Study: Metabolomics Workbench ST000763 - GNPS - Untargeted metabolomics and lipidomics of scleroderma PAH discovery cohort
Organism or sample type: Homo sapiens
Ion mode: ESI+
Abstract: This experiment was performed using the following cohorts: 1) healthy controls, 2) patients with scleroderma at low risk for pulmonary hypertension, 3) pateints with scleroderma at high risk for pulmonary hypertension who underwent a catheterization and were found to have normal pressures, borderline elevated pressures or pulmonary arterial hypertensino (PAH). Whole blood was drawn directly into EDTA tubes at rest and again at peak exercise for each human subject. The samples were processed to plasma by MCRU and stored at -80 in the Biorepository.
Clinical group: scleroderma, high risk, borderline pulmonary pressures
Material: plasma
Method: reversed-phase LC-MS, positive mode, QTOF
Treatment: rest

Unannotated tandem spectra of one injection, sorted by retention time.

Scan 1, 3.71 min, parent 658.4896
low:
100.112 133.064 473.267 598.204 617.201 641.387
mid:
177.090 598.418
top:
658.482

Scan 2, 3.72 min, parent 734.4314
low:
100.113 184.074 674.186 674.220 674.239 717.399
mid:
579.257 635.320
high:
616.177
top:
734.429

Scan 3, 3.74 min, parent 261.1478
mid:
99.979 140.002 141.004 158.996 159.032 159.999 160.035 200.058 201.023 201.065
top:
98.976

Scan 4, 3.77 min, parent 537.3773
low:
520.447
mid:
59.061 129.055 147.063 239.235 281.053 282.046 367.295 438.263 477.323 501.362 504.102 519.356
top:
385.293 403.306

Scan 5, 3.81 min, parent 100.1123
high:
100.114
top:
55.058 83.088

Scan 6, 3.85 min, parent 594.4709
low:
81.067 83.087 88.109 119.084 201.158 209.158 297.247 477.381 477.406 534.267 534.360 577.329
mid:
100.112 405.385 427.287 457.027 487.050 541.460 577.399 577.460 577.478
high:
279.231 559.469
top:
594.470

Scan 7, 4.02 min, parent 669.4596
mid:
279.095 609.410
high:
596.367
top:
219.174

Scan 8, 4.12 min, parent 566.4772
low:
161.132 391.322
mid:
88.113 419.354 461.355
high:
479.373
top:
369.353

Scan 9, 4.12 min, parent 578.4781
low:
307.229 321.242 391.319 525.465
mid:
100.113 419.351 461.362 543.474
high:
561.485
top:
479.372 578.474

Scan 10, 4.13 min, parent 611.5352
low:
414.371 576.511
mid:
59.065 100.115 119.084 221.085 551.257 551.290 566.414 575.409 594.256
top:
594.290 611.534

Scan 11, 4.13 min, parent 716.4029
low:
244.999 285.170 411.195 497.186 565.266 617.200 617.347
mid:
119.089 431.233 451.163 507.227 539.279 563.277 616.181 617.323 656.302
high:
565.298 617.175
top:
699.376 716.399

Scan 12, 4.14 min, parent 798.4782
low:
100.113 119.085 149.022 167.032 184.073 279.161 285.170 395.199 408.317 417.230 431.229 497.196 539.283 563.294 565.307 780.544
mid:
391.281 699.377
top:
798.478

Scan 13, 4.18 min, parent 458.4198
low:
107.084 118.123 375.210 441.197 441.377
mid:
59.067 132.142 133.092 163.147 173.046 246.164 285.168 315.170 315.194 325.318 351.262 397.294 413.288 416.216 417.288 423.067 423.405 423.420 428.291 441.276 441.305 441.329 441.386
high:
88.078 100.116 357.262 398.297
top:
88.113 458.421

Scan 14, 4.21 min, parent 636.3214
mid:
589.283 636.324
top:
619.294

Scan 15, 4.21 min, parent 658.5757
low:
83.087 88.081 101.115 119.084 268.188 559.471 597.406 598.456 600.439 641.381
mid:
559.319 595.431
high:
100.113 598.419
top:
658.577

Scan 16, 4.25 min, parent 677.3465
low:
616.186
high:
677.342
top:
617.178

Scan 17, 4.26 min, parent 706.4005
mid:
100.113 414.298 415.308 415.316 605.310 607.296 607.331 610.432 617.462 646.189 646.358 675.148 689.363 689.419 689.456
high:
88.078 184.076 671.542
top:
88.113 648.516

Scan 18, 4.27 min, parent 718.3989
low:
125.000 446.328 595.414 616.152 617.182 618.179 683.495 700.512 701.382 701.551 710.023
mid:
100.114 185.077 463.328 464.338 619.187 700.547
high:
184.074
top:
718.398

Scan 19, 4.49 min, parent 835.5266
low:
163.113 184.071 220.181 280.091 364.151 386.138 498.258 510.180 526.260 566.249 593.250 600.330 622.299 649.326 650.316 715.455 744.445 775.338 775.487
mid:
219.173 544.259 594.262 695.503 706.370 762.432
high:
818.494
top:
835.531

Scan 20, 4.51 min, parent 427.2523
low:
100.112 101.118 102.133 180.981 219.035 329.134 329.145 345.169 410.435
mid:
164.985 178.999 247.063 261.078
top:
427.252

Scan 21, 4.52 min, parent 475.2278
low:
362.098
mid:
147.020 363.102 417.158
high:
418.162
top:
419.165 475.227

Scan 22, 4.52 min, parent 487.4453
low:
88.112 97.073 179.086 277.169 349.248 427.249 445.381 469.338 469.361
high:
59.063
top:
487.448

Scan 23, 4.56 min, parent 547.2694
low:
74.100 530.469
mid:
59.063
top:
547.266

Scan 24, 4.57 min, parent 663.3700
low:
59.063 185.063 323.231 337.089 526.234 564.438 603.166 603.333 603.362 604.528 607.189
mid:
184.074 605.312
top:
663.369

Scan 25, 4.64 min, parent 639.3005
low:
271.206
mid:
223.051 272.209 279.114 280.117 335.177 336.181 453.122 454.125 509.183 565.247 621.310
high:
510.186 566.249
top:
622.311

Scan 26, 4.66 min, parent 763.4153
low:
643.292
mid:
621.311
high:
143.118 703.300
top:
143.154

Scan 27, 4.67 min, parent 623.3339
low:
398.064 434.158 435.160
mid:
215.143 223.052 224.056 225.058 271.206 272.210 273.213 279.115 280.119 281.121 335.179 336.182 337.184 453.124 454.126 455.129 509.184 566.254
high:
510.189
top:
511.193 567.255

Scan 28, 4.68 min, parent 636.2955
mid:
509.189 511.195
high:
565.226 619.297
top:
621.307

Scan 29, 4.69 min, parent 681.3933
low:
223.051
mid:
271.206 279.114 335.177 453.123
high:
509.185 565.247
top:
621.309

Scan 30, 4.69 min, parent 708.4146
mid:
88.076 509.186 565.245 706.140
top:
88.113 621.309

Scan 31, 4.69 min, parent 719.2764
low:
99.092 367.097 659.232 659.256 701.565
mid:
184.073
top:
719.279

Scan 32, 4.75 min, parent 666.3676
mid:
509.185 565.248
top:
621.310 666.368

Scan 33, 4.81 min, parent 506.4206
mid:
88.077
high:
88.113
top:
506.414

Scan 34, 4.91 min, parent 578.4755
low:
83.087 411.288 525.479
mid:
100.113 525.457
high:
543.479 561.486
top:
578.479

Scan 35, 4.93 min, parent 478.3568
mid:
433.332
high:
88.077
top:
88.113

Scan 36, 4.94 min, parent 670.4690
low:
119.087 129.056 135.080 137.130 501.365 505.344 523.319 553.470 607.430 625.379 625.428 652.532
mid:
105.070 385.296 519.373 625.402 653.433 653.468
top:
670.471

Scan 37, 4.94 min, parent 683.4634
low:
398.066 510.191 545.280 621.333 623.281 666.336
mid:
59.064 511.190 567.256 622.305 623.443
high:
623.315
top:
683.459

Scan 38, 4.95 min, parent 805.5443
low:
183.174 184.075 184.175 185.075 185.192 219.166 223.137 334.172 334.194 352.189 413.271 414.274 429.371 514.302 552.337 552.366 556.492 570.356 621.722 622.491 662.474 714.420 743.459 745.255 745.533 747.510 770.554 775.276
mid:
746.490 770.520
high:
788.514
top:
805.555

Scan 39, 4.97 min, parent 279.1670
low:
121.030
mid:
88.113 173.052 205.086 219.018 219.054 219.091 279.164
high:
158.997
top:
98.976 149.023 159.033 201.046

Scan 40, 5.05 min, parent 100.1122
high:
100.114
top:
55.058 83.087
